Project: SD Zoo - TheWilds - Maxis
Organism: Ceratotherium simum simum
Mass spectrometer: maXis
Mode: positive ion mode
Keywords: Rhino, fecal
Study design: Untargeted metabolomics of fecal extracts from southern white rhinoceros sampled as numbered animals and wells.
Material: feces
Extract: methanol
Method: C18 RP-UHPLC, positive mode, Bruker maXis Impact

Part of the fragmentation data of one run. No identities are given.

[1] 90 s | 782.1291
144.0812|100
145.0834|17
161.1073|15
622.0286|17
623.0328|4

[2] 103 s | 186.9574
84.9614|5
89.0386|12
116.0502|36
134.0605|5
144.0448|48
162.0548|100

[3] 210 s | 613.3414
123.0450|7
129.1023|5
137.0541|5
147.0433|5
182.0836|5
210.0697|5
254.0870|6
286.1242|4
300.0661|5
319.1322|5
613.3430|100

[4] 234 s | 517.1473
123.0445|5
138.0590|5
147.0453|4
149.0551|4
163.0740|4
180.0669|4
209.0777|4
277.1033|5
417.0553|4
425.1224|5
437.0925|4
473.1564|24
474.1672|8
489.1060|4
501.1066|4
514.3367|4
517.1447|100

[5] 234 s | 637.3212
140.0710|6
148.0767|6
243.1136|4
245.1310|7
246.1353|6
257.1331|7
261.1223|6
287.1394|84
288.1417|18
303.1344|13
304.1392|8
305.1494|100
306.1536|16
307.1580|4
321.1452|11
343.1695|18
344.1747|58
345.1765|12
469.2578|11
512.2438|7
513.2283|4
637.3240|19

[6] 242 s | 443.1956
203.0617|3
223.0648|15
224.0687|4
241.0753|52
242.0765|8
259.0860|100
260.0916|14
277.0960|100
278.0994|9
295.1068|8
443.1966|12

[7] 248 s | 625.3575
468.2493|3
475.9936|3
477.9898|5
540.0066|13
558.0180|4
622.0281|100
623.0305|25

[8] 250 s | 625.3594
393.9710|4
468.2492|5
477.9904|4
540.0070|13
558.0148|4
593.3355|4
622.0286|100
623.0318|24

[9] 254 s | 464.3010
97.0661|5
99.0814|4
178.0887|4
183.0853|5
197.0801|4
224.0780|4
311.1436|6
342.1673|4
464.3024|100

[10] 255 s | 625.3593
468.2487|4
475.9930|3
477.9894|5
540.0057|14
558.0175|4
593.3327|3
622.0279|100
623.0322|26

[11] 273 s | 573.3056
137.0522|4
148.0754|6
225.1414|7
226.1393|5
239.1562|12
241.1697|12
243.1852|29
254.1822|11
255.1867|100
256.1917|23
257.1888|5
267.1139|4
287.1409|5
313.1142|6
389.2493|14
390.2508|8
494.3974|12
495.3988|5
512.4002|9
555.2977|21
556.3006|13
573.3106|30

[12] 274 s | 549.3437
299.1765|45
300.1832|100
301.1875|17
424.2584|16
425.2681|20
426.2688|7
549.3455|28

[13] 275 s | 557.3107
148.0798|25
209.0768|22
213.1934|23
223.0972|21
225.1473|18
227.1543|19
230.2240|30
243.1862|37
244.1901|16
254.1752|36
255.1852|96
265.1384|19
269.1310|19
283.1106|18
300.2300|69
311.1421|30
388.2336|37
389.2476|21
538.4253|68
539.4274|43
555.3083|26
557.3112|100

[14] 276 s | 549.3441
123.0395|5
137.0558|5
197.0756|3
226.1264|4
227.1521|4
241.1715|4
297.1038|4
299.1741|38
300.1826|100
301.1162|3
301.1886|24
345.2004|3
381.1505|4
407.2421|3
421.2041|3
424.2621|13
425.2684|21
426.2749|14
478.3053|4
547.3035|4
547.3620|4
549.3422|42

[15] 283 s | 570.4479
142.1172|7
179.0693|6
181.0826|11
227.2117|6
244.2328|10
255.1196|7
265.1306|8
314.2449|13
325.2082|7
341.1551|6
360.1759|8
371.1973|9
389.2123|14
432.1892|32
433.1971|31
434.1996|12
435.2029|7
446.2047|7
448.2044|8
552.4365|28
553.4526|9
570.4488|100

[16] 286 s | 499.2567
123.0418|5
159.1150|4
181.0858|4
193.0855|4
195.0985|6
213.0810|5
231.0911|5
235.1302|4
237.1122|4
251.0955|11
253.1442|4
267.1212|4
269.1049|39
287.1173|63
288.1217|13
305.1266|100
306.1306|15
307.1275|7
323.1371|10
345.1443|5
497.2667|5
499.2624|12

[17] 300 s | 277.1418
171.0360|3
173.0519|12
201.0467|100
202.0514|6
219.0568|60
220.0623|3

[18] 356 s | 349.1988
123.0402|6
123.0778|7
293.1342|5
347.2171|7
349.1985|100

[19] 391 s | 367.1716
109.1013|5
123.0399|12
152.0834|6
165.0538|5
179.1040|6
183.0645|6
221.1111|7
237.1105|11
255.1215|7
307.1477|12
309.1699|6
347.2548|18
365.1893|7
365.2691|100

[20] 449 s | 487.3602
91.0544|8
111.0829|6
123.0448|7
132.9875|5
133.1019|15
147.1176|6
149.0969|9
181.0804|8
197.0759|9
209.0771|18
211.0932|7
223.0931|8
237.1099|12
487.3629|100

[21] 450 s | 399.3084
101.0619|4
103.0151|4
105.0689|4
121.0636|3
123.0392|6
209.0752|9
237.1111|5
271.1160|4
340.3582|5
399.3087|100

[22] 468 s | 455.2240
123.0416|100
123.0798|39
132.9884|31
137.0537|30
137.0994|35
140.0663|28
179.1061|30
193.0817|27
209.0776|88
223.0931|33
235.1322|45
237.1080|51
251.0883|36
267.1216|57
311.1517|32
331.2166|34
332.2217|29

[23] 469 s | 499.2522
123.0429|89
137.0573|60
165.0530|28
177.0881|48
183.0647|28
195.0993|100
197.0770|25
209.0791|44
223.0936|33
235.1305|59
237.1089|76
239.0910|29
251.1254|23
253.1076|23
269.1387|27
295.1528|35
296.1557|26
325.1659|26
329.1573|34
367.1748|30
497.2651|39
499.2498|44

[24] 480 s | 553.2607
123.0432|15
124.0856|8
137.0575|18
165.0534|6
179.0701|6
181.0811|10
193.0848|7
195.0943|6
209.0782|12
223.0976|7
237.1118|11
251.1250|10
265.1022|8
267.1233|7
283.1116|7
295.1571|9
351.1844|10
425.2228|7
523.2708|7
550.6190|7
551.2595|8
553.2607|100

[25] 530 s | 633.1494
123.0404|8
137.0571|6
137.1339|3
181.0816|7
183.0643|3
193.0882|3
195.0997|7
197.0768|8
209.0798|5
211.0981|3
221.1111|3
237.1112|7
251.1251|5
295.1518|4
309.1668|5
327.1459|6
329.1552|6
351.2140|4
357.0712|5
383.2016|3
631.3282|4
633.1498|100

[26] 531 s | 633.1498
123.0410|10
137.0619|6
153.0540|4
175.0340|5
181.0799|6
195.0929|4
197.0778|12
209.0828|6
211.0897|4
223.0637|5
223.0959|4
237.1085|8
255.1220|7
271.1184|6
279.1553|4
295.1503|4
311.1436|7
327.1346|4
329.1612|11
357.0649|4
369.1821|4
633.1504|100

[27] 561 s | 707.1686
123.0416|3
137.0555|3
177.0895|3
181.0853|4
184.8894|3
193.0839|3
197.0798|3
237.1069|4
239.0916|3
251.1261|4
255.1231|4
293.1376|3
323.1490|4
325.1582|3
329.1509|5
335.1927|3
341.1619|3
357.0617|3
367.1791|3
704.3860|3
705.3856|5
707.1669|100

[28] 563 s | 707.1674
123.0424|10
137.0573|10
163.0728|7
164.0831|6
179.0721|6
181.0873|15
195.0980|8
209.0794|7
221.1203|6
237.1099|16
253.1044|6
255.1214|6
271.1210|7
295.1508|9
329.1506|9
337.1638|6
363.1648|6
383.2049|9
387.1996|7
401.1848|9
705.3783|10
707.1675|100

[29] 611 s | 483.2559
121.0630|22
123.0413|74
137.0576|25
179.0690|35
181.0841|54
193.0836|29
195.0986|45
197.0782|17
209.0788|38
223.0940|32
235.1296|28
237.1092|100
238.1159|17
251.1223|24
253.1432|16
255.1208|19
293.1369|17
295.1519|52
351.1756|20
353.1898|19
481.2436|17
483.2564|20

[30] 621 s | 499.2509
123.0418|79
137.0577|41
179.0684|49
179.1044|28
181.0840|83
193.0851|24
195.0979|65
197.0791|46
209.0766|38
223.0942|47
235.1297|40
237.1108|100
239.1232|25
251.1246|47
253.1391|25
255.1202|24
267.1223|25
295.1510|56
309.1649|31
311.1471|36
369.1875|26
497.2742|36

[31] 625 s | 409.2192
123.0422|61
137.0574|19
163.0745|14
177.0881|26
179.0672|72
179.1026|17
181.0839|22
193.0841|26
195.0992|32
209.0784|23
221.1181|18
223.0946|39
237.1095|100
238.1109|14
277.1429|15
291.1568|17
295.1496|18
349.1628|19
351.1768|44
407.2032|18
407.2424|23
409.2180|50

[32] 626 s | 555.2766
121.0634|24
123.0420|61
137.0570|25
177.0894|20
179.0668|27
181.0832|57
193.0848|21
195.0993|40
197.0819|25
209.0776|28
223.0941|26
237.1091|100
251.1261|32
253.1401|21
255.1187|24
295.1540|47
309.1661|23
311.1503|29
365.1990|22
423.1986|22
553.2710|23
555.2711|23

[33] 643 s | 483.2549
123.0420|100
137.0578|18
165.0515|20
177.0871|29
179.0672|41
179.1041|27
181.0846|59
193.0824|28
195.0981|40
209.0787|22
209.1146|24
221.1135|17
223.0958|52
235.1311|36
237.1093|98
238.1140|20
251.1253|35
255.1222|30
295.1522|69
353.1911|18
481.2411|30
483.2549|31

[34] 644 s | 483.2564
121.0624|22
123.0421|77
137.0588|32
163.0717|20
177.0876|22
179.0672|33
179.1064|20
181.0826|64
193.0840|33
195.0994|58
197.0768|22
209.0774|35
223.0943|22
235.1294|22
237.1099|100
251.1275|23
293.1370|20
293.1711|22
295.1529|82
353.1904|25
481.2390|34
483.2566|38

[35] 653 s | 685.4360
123.0414|5
137.0571|3
181.0849|5
183.0639|4
193.0833|3
195.0987|4
197.0812|3
209.0788|3
216.9220|2
226.9525|4
237.1110|7
255.1203|3
295.1536|3
323.1444|3
329.1540|4
341.1606|2
369.1912|3
381.1898|4
383.2022|3
385.1830|4
683.3246|3
685.4363|100

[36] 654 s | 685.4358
123.0425|6
137.0578|2
179.0671|2
179.1020|3
181.0841|4
183.0609|2
193.0845|2
195.0995|2
197.0794|3
209.0796|2
223.0930|3
226.9492|3
237.1083|5
253.1055|2
267.1216|2
295.1502|4
323.1454|2
325.1578|3
329.1555|3
369.1865|3
381.1871|2
685.4345|100

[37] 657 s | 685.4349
123.0423|4
137.0579|2
179.0687|1
181.0836|1
193.0850|1
195.1013|1
197.0796|2
216.9244|1
223.0935|1
226.9511|1
237.1117|2
253.1044|1
255.1197|1
295.1513|2
311.1469|1
323.1496|1
329.1568|2
341.1568|1
369.1870|1
381.1924|1
385.1861|1
685.4362|100

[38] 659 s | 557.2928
90.9768|33
123.0417|100
137.0591|30
158.9635|31
179.0684|34
181.0841|77
193.0842|34
195.0998|62
197.0795|36
209.0773|26
223.0956|35
226.9521|35
237.1098|93
251.1261|35
253.1397|28
255.1183|33
295.1525|83
311.1486|39
313.1599|31
351.1789|29
353.1930|31
555.2726|26

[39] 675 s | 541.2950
123.0415|55
137.0573|22
179.0659|36
181.0832|49
195.0998|39
197.0791|32
209.0778|32
223.0922|39
235.1290|29
237.1095|72
251.1268|33
253.1048|22
282.2812|100
283.2829|90
293.1370|22
295.1525|53
299.3050|35
311.1421|23
351.1833|26
353.1917|26
539.2845|39
541.2973|47

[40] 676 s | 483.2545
123.0413|80
137.0571|19
179.0684|37
181.0841|47
193.0844|33
195.0994|76
209.0780|49
209.1157|22
223.0933|33
235.1293|25
237.1095|100
238.1114|19
249.1098|22
251.1257|26
253.1403|27
267.1203|22
293.1365|20
295.1507|79
351.1737|18
353.1921|30
481.2715|26
483.2563|50

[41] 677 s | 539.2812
123.0416|17
137.0582|6
177.0880|6
179.0683|7
181.0840|10
193.0826|5
195.1003|11
197.0771|5
209.0781|6
223.0944|7
235.1301|5
237.1101|21
251.1272|6
255.1236|5
281.2950|22
282.2797|100
283.2820|19
295.1542|13
299.3047|11
409.2182|5
537.2639|6
539.2805|8

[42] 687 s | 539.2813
123.0427|84
181.0837|41
195.0989|41
197.0766|22
200.9523|27
209.0760|23
221.1134|21
223.0937|28
235.1307|38
237.1095|80
251.1235|44
253.1418|24
267.1184|25
277.1418|26
282.2791|100
283.2832|32
293.1328|21
295.1522|62
351.1762|40
353.1919|29
537.2594|21
539.2785|36

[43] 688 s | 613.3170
123.0414|95
137.0578|38
179.0690|38
181.0842|75
195.1002|60
197.0781|64
209.0796|43
211.0937|34
226.9526|34
235.1291|39
237.1110|100
251.1272|43
255.1206|36
269.1347|29
295.1508|55
309.1675|34
311.1461|68
313.1632|32
323.1491|41
325.1605|38
329.1583|52
611.3359|41

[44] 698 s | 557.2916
123.0420|100
137.0575|45
158.9627|24
179.0669|32
181.0832|56
193.0846|28
195.0996|45
197.0773|47
209.0778|29
211.0936|24
223.0945|29
226.9512|40
235.1329|23
237.1097|56
251.1264|36
253.1407|28
255.1204|42
295.1535|43
311.1468|34
369.1819|23
555.3057|31
557.2913|35

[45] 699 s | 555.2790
123.0421|100
137.0582|32
163.0727|27
179.0679|35
181.0837|51
193.0829|40
195.0991|34
197.0806|34
209.0787|34
223.0945|26
235.1313|32
237.1104|63
251.1245|37
267.1207|31
293.1374|23
295.1499|57
309.1700|26
311.1468|38
353.1962|24
553.2687|30
553.3026|25
555.2811|31

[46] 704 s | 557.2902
121.0614|27
123.0417|100
137.0563|51
158.9639|28
163.0734|27
177.0892|30
179.0687|26
181.0834|73
193.0839|34
195.0985|43
197.0786|42
226.9517|24
235.1299|30
237.1092|86
238.1137|25
253.1037|26
255.1199|37
277.1397|25
295.1510|54
309.1639|29
311.1434|34
329.1560|26

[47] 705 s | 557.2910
123.0419|99
137.0554|52
177.0890|30
179.0672|28
181.0837|86
193.0844|39
195.1005|100
197.0793|54
209.0776|39
216.9236|27
223.0933|31
226.9505|46
235.1302|27
237.1075|92
239.1261|26
251.1255|28
255.1193|32
295.1511|59
311.1451|46
351.1754|25
369.1921|28
557.2924|45

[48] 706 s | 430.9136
90.9769|64
123.0423|21
123.0796|9
158.9634|100
165.0517|11
177.0887|10
179.0702|9
181.0810|16
183.0622|10
197.0770|14
209.0798|23
211.0917|9
223.0973|21
226.9513|52
237.1115|15
238.1124|10
249.1076|9
255.1209|9
283.1163|10
295.1122|11
375.2589|8
429.2626|11

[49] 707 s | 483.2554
123.0420|61
137.0574|35
177.0889|17
179.0683|33
179.1049|18
181.0830|49
193.0828|22
195.0989|38
197.0784|20
209.0794|31
221.1147|21
223.0940|30
235.1298|22
237.1103|100
238.1110|15
249.1107|15
251.1235|19
295.1508|61
351.1745|22
353.1930|20
481.2724|24
483.2568|38

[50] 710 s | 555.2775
123.0420|100
137.0574|26
158.9641|21
179.0684|37
181.0842|58
193.0812|25
195.0996|58
197.0791|31
209.0798|28
223.0931|27
235.1308|35
237.1090|75
251.1244|46
253.1052|21
255.1197|29
267.1185|24
293.1377|26
295.1494|53
309.1641|25
311.1478|29
553.2977|38
555.2771|20

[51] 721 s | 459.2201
121.0617|15
123.0416|100
137.0567|30
158.9652|12
165.0511|23
179.0697|19
179.1080|11
181.0847|34
183.0622|30
195.0991|25
197.0780|49
209.0794|16
211.0935|12
235.1311|16
237.1098|34
251.1261|14
253.1412|22
255.1209|28
256.1256|12
269.1360|32
295.1512|14
329.1544|22

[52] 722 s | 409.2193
123.0422|29
137.0566|15
163.0710|14
177.0892|19
179.0681|69
181.0848|18
193.0847|20
195.1002|22
205.0468|18
209.0792|27
221.1149|16
223.0913|28
237.1094|100
238.1151|14
293.1352|18
295.1517|19
349.1644|21
349.1985|28
351.1753|30
407.2010|20
407.2403|18
409.2169|52
